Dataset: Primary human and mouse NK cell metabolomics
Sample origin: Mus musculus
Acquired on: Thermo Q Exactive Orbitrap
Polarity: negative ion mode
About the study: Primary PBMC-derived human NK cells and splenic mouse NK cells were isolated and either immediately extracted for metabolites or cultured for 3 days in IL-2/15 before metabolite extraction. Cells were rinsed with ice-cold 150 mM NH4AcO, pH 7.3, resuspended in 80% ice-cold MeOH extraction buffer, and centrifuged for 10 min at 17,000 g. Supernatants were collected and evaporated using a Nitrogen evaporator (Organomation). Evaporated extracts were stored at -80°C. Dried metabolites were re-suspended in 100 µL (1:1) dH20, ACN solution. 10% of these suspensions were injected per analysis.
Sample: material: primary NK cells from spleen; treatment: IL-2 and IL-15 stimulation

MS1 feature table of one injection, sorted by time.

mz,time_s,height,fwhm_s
92.021,1472,1.7e4,9
215.165,1474,2.7e4,97
327.181,1474,2.4e4,40
182.977,1474,2.1e4,30
269.139,1474,2.0e4,35
819.179,1474,1.9e4,28
95.024,1474,1.6e4,21
371.161,1474,1.3e4,26
326.188,1477,4.8e4,67
155.996,1477,4.4e4,88
101.063,1477,2.9e4,86
166.061,1477,2.6e4,100
299.259,1477,2.0e4,63
138.943,1477,2.0e4,95
396.170,1477,1.9e4,37
307.166,1477,1.7e4,44
179.071,1477,1.7e4,46
167.071,1477,1.6e4,102
155.001,1479,3.2e4,98
138.940,1479,2.6e4,65
450.022,1479,2.0e4,28
103.064,1479,1.8e4,91
485.134,1479,1.7e4,21
143.915,1479,1.7e4,12
194.082,1479,1.6e4,32
391.197,1479,1.4e4,23
331.140,1479,1.3e4,37
184.892,1479,1.2e4,90
99.009,1481,4.3e4,37
94.983,1481,3.3e4,65
101.063,1481,2.9e4,30
166.061,1481,2.8e4,81
275.935,1481,2.7e4,167
220.147,1481,2.5e4,51
184.954,1481,2.1e4,18
98.978,1481,2.0e4,134
211.061,1481,1.8e4,23
313.239,1481,1.4e4,44
134.935,1481,1.3e4,11
241.108,1484,3.8e4,92
